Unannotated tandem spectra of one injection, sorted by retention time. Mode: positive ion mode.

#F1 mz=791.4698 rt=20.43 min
'791.469' '100'
'563.463' '3'
'489.245' '6'
'226.951' '2'
'97.028' '2'
'91.054' '2'

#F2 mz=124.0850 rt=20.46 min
'124.087' '100'
'122.097' '36'
'106.064' '3'
'83.060' '3'

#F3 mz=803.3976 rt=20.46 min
'803.397' '100'
'226.952' '4'
'184.073' '6'

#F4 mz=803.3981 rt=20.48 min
'803.398' '100'
'575.188' '3'
'329.027' '4'
'270.986' '3'
'198.965' '3'
'184.073' '7'

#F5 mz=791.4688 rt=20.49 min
'791.469' '100'
'563.463' '3'
'489.246' '5'
'311.259' '3'

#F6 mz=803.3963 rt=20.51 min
'803.398' '100'
'575.190' '3'
'555.220' '4'
'329.028' '4'
'184.073' '4'

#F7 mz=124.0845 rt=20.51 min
'124.087' '100'
'122.096' '36'
'83.060' '7'
'82.065' '4'

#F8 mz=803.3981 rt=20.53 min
'803.397' '100'
'575.189' '3'
'555.219' '2'
'329.027' '4'
'270.986' '2'
'226.951' '3'
'184.073' '4'

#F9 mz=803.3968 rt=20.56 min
'803.397' '100'
'575.190' '3'
'329.027' '4'
'184.073' '4'

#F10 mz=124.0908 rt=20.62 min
'124.087' '100'
'122.097' '34'
'106.065' '4'
'83.060' '7'
'79.055' '3'

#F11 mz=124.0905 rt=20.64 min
'124.087' '100'
'122.097' '37'
'106.065' '3'
'83.060' '5'
'77.039' '3'

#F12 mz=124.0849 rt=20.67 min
'124.087' '100'
'122.096' '43'
'83.060' '6'
'82.065' '3'

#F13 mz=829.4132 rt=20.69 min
'829.413' '100'
'226.952' '6'
'90.976' '4'

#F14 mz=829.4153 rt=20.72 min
'829.413' '100'
'607.434' '7'
'329.025' '5'

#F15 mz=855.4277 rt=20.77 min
'855.429' '100'
'329.028' '6'

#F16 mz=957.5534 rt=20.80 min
'957.553' '100'

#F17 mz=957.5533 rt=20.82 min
'957.553' '100'
'655.327' '2'
'81.070' '2'

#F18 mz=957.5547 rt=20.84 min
'957.554' '100'
'655.330' '2'
'243.085' '1'
'226.952' '1'
'101.024' '1'
'97.029' '2'
'91.055' '1'
'85.028' '1'
'81.070' '1'
'73.028' '1'

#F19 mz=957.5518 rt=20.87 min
'957.553' '100'
'655.328' '2'
'226.951' '1'
'97.028' '2'
'85.028' '1'
'69.033' '1'
'67.054' '1'

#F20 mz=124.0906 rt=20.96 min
'124.087' '100'
'122.097' '38'
'107.073' '3'
'106.065' '5'
'83.060' '6'

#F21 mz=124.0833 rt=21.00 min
'124.087' '100'
'122.096' '36'
'106.065' '4'
'83.060' '6'

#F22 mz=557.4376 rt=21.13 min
'557.437' '100'
'226.951' '6'

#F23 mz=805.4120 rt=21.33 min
'805.412' '100'
'555.217' '4'
'226.951' '7'
'90.977' '4'

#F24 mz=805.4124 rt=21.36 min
'805.411' '100'
'577.202' '4'
'329.026' '5'
'226.951' '5'

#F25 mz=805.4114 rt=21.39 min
'805.412' '100'
'577.202' '3'
'555.219' '3'
'329.029' '5'
'226.951' '3'

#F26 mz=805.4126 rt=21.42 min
'805.411' '100'
'329.025' '4'
'226.951' '3'
'90.977' '3'

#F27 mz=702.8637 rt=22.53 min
'430.912' '9'
'362.926' '27'
'294.938' '10'
'227.955' '4'
'226.951' '100'
'158.964' '7'
'90.977' '46'

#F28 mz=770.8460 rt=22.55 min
'430.913' '27'
'362.926' '45'
'294.939' '14'
'227.956' '5'
'226.951' '100'
'158.963' '14'
'90.977' '51'

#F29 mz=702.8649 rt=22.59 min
'430.913' '6'
'362.926' '26'
'294.938' '7'
'227.954' '4'
'226.951' '100'
'158.964' '9'
'90.977' '33'

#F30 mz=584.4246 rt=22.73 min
'584.424' '100'
'342.201' '10'
'242.924' '4'
'226.951' '5'
'90.977' '3'

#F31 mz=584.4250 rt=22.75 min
'584.424' '100'
'343.206' '2'
'342.201' '11'

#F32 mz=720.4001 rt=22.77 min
'652.412' '5'
'586.432' '5'
'585.429' '37'
'584.425' '100'
'342.201' '15'

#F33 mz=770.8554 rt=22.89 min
'430.913' '18'
'362.926' '44'
'294.939' '15'
'227.955' '5'
'226.951' '100'
'158.964' '14'
'90.977' '50'

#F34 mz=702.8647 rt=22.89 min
'430.913' '8'
'362.925' '23'
'294.938' '8'
'227.956' '3'
'226.951' '100'
'158.964' '7'
'90.977' '36'

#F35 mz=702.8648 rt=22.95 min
'430.913' '7'
'362.926' '27'
'294.938' '9'
'227.955' '4'
'226.951' '100'
'158.964' '9'
'90.977' '39'

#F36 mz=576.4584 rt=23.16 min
'576.458' '100'
'334.235' '3'
'226.952' '4'

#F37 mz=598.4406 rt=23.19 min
'598.441' '100'
'356.217' '10'
'226.951' '10'
'158.964' '4'
'90.977' '4'

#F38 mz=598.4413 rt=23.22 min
'598.440' '100'
'356.216' '7'
'226.951' '14'
'158.965' '4'
'90.977' '8'

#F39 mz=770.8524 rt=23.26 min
'498.902' '4'
'430.914' '25'
'362.926' '42'
'294.939' '9'
'226.951' '100'
'158.964' '10'
'90.977' '47'

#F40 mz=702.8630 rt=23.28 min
'430.913' '8'
'362.926' '28'
'294.939' '9'
'227.954' '4'
'226.951' '100'
'158.964' '9'
'90.977' '35'

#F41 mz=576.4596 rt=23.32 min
'576.458' '100'
'334.235' '3'
'129.987' '2'

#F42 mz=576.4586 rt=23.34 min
'576.458' '100'
'334.234' '3'

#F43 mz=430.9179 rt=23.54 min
'429.318' '20'
'226.951' '100'
'158.964' '73'
'90.977' '52'

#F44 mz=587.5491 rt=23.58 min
'587.547' '100'
'265.962' '5'
'226.950' '12'
'90.976' '6'

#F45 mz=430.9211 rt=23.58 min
'429.317' '22'
'227.954' '6'
'226.951' '100'
'158.964' '79'
'90.976' '70'

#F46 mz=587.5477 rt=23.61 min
'587.547' '100'
'265.962' '5'
'226.952' '14'
'90.977' '6'

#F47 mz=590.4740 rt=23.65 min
'590.475' '100'
'588.550' '20'

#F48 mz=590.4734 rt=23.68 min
'590.474' '100'
'588.551' '11'
'348.250' '2'

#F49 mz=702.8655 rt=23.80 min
'430.914' '10'
'362.926' '26'
'294.938' '14'
'227.955' '5'
'226.951' '100'
'158.964' '8'
'90.977' '35'

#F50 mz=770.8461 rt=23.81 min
'430.914' '23'
'362.927' '44'
'294.938' '11'
'227.954' '4'
'226.951' '100'
'158.964' '11'
'90.977' '44'

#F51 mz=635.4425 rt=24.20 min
'635.441' '16'
'605.394' '3'
'362.925' '9'
'294.939' '4'
'227.953' '3'
'226.951' '100'
'158.963' '9'
'90.977' '24'

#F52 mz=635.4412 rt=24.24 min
'635.440' '15'
'633.454' '4'
'362.927' '7'
'294.937' '5'
'227.954' '4'
'226.951' '100'
'158.964' '6'
'90.977' '25'

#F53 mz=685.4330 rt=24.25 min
'685.433' '100'
'226.951' '3'

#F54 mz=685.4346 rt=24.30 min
'685.434' '100'
'226.952' '1'

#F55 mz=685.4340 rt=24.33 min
'685.433' '100'

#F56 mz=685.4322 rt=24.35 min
'685.433' '100'
'226.951' '1'

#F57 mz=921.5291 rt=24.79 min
'921.527' '8'
'905.519' '7'
'904.522' '7'
'903.517' '14'
'645.228' '14'
'644.233' '17'
'643.230' '40'
'642.221' '19'
'641.215' '14'
'628.224' '12'
'627.217' '36'
'626.224' '41'
'625.220' '100'
'537.204' '15'
'523.185' '9'
'509.172' '7'
'507.157' '8'
'226.951' '9'

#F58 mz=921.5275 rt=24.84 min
'921.527' '10'
'905.521' '10'
'904.520' '10'
'903.515' '19'
'645.229' '18'
'644.232' '16'
'643.231' '41'
'642.220' '22'
'641.216' '23'
'628.223' '12'
'627.220' '38'
'626.223' '48'
'625.220' '100'
'539.203' '9'
'537.204' '14'
'522.181' '9'
'494.185' '9'
'493.176' '8'

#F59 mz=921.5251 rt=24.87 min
'905.517' '9'
'904.522' '12'
'903.517' '15'
'645.229' '15'
'644.233' '16'
'643.228' '43'
'642.220' '19'
'641.216' '26'
'628.221' '12'
'627.219' '32'
'626.223' '42'
'625.220' '100'
'539.200' '9'
'537.204' '19'
'522.178' '12'
'521.169' '7'
'507.156' '10'
'493.177' '7'

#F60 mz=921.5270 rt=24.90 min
'921.525' '8'
'905.517' '9'
'904.519' '8'
'903.515' '14'
'645.228' '12'
'644.233' '16'
'643.228' '39'
'642.219' '17'
'641.215' '19'
'628.220' '9'
'627.218' '32'
'626.222' '36'
'625.219' '100'
'538.207' '9'
'537.204' '20'
'522.181' '9'
'509.172' '11'
'493.177' '9'

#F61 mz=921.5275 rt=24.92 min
'921.525' '7'
'905.518' '10'
'904.520' '10'
'903.516' '16'
'645.229' '15'
'644.233' '16'
'643.229' '42'
'642.220' '17'
'641.214' '16'
'628.221' '11'
'627.219' '40'
'626.223' '41'
'625.220' '100'
'539.203' '6'
'538.206' '7'
'537.204' '15'
'522.183' '8'
'521.172' '6'

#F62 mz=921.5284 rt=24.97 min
'921.528' '9'
'905.519' '8'
'904.519' '10'
'903.517' '15'
'645.229' '12'
'644.231' '14'
'643.230' '41'
'642.220' '14'
'641.215' '19'
'628.220' '9'
'627.219' '36'
'626.223' '39'
'625.220' '100'
'537.205' '16'
'523.187' '9'
'522.180' '9'
'521.172' '7'
'493.179' '6'

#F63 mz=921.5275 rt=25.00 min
'921.526' '7'
'905.518' '9'
'904.518' '10'
'903.518' '15'
'645.227' '13'
'644.232' '15'
'643.230' '36'
'642.219' '12'
'641.215' '18'
'628.219' '9'
'627.218' '35'
'626.223' '39'
'625.220' '100'
'537.204' '12'
'523.186' '8'
'522.179' '8'
'483.216' '5'
'464.176' '6'

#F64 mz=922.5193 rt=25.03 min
'905.515' '10'
'904.519' '12'
'903.514' '18'
'645.228' '18'
'644.231' '17'
'643.229' '46'
'642.220' '16'
'641.214' '16'
'628.221' '14'
'627.218' '47'
'626.223' '44'
'625.220' '100'
'537.204' '16'
'523.186' '8'
'522.179' '10'
'507.157' '8'
'494.182' '7'
'493.178' '7'

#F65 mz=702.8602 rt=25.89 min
'430.913' '6'
'362.926' '24'
'294.937' '8'
'265.962' '7'
'226.951' '100'
'158.963' '5'
'90.977' '35'

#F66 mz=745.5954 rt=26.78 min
'745.594' '100'
'265.963' '5'
'226.951' '6'

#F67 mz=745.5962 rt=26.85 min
'745.594' '100'
'265.963' '5'
'226.951' '7'

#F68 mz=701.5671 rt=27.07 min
'701.567' '21'
'430.912' '5'
'362.926' '27'
'294.939' '14'
'226.951' '100'
'158.964' '6'
'90.977' '31'

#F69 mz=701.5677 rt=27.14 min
'701.569' '49'
'430.916' '6'
'362.927' '23'
'294.939' '10'
'226.951' '100'
'158.964' '8'
'90.977' '31'

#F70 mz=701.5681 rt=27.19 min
'701.568' '48'
'430.915' '4'
'362.927' '27'
'294.939' '8'
'226.952' '100'
'158.964' '7'
'90.977' '32'

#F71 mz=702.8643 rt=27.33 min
'430.914' '7'
'362.926' '20'
'294.939' '12'
'226.951' '100'
'158.964' '9'
'90.977' '32'

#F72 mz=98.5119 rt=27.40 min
'97.009' '25'
'96.009' '19'
'90.948' '5'
'89.002' '9'
'88.004' '23'
'87.004' '100'
'83.997' '6'
'82.997' '17'
'81.937' '18'
'78.999' '14'
'77.999' '36'
'72.937' '37'
'68.993' '6'
'59.930' '4'
'57.935' '16'
'55.934' '10'

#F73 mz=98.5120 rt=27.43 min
'97.009' '14'
'97.000' '3'
'96.009' '16'
'89.002' '4'
'88.004' '18'
'87.004' '100'
'86.006' '5'
'83.996' '4'
'82.996' '22'
'81.937' '24'
'78.998' '5'
'77.999' '46'
'72.937' '43'
'68.994' '4'
'57.935' '6'
'55.934' '11'

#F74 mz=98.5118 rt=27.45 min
'97.009' '7'
'96.999' '3'
'96.009' '16'
'88.004' '11'
'87.004' '100'
'86.006' '4'
'82.996' '27'
'81.937' '16'
'78.999' '7'
'77.998' '55'
'72.937' '28'
'68.993' '8'
'55.935' '4'

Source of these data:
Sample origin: Pseudo-nitzschia multistriata
Instrument: Bruker Daltonics maXis series
Sample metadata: medium: artificial sea water; material: cell pellet endo-metabolites
Title: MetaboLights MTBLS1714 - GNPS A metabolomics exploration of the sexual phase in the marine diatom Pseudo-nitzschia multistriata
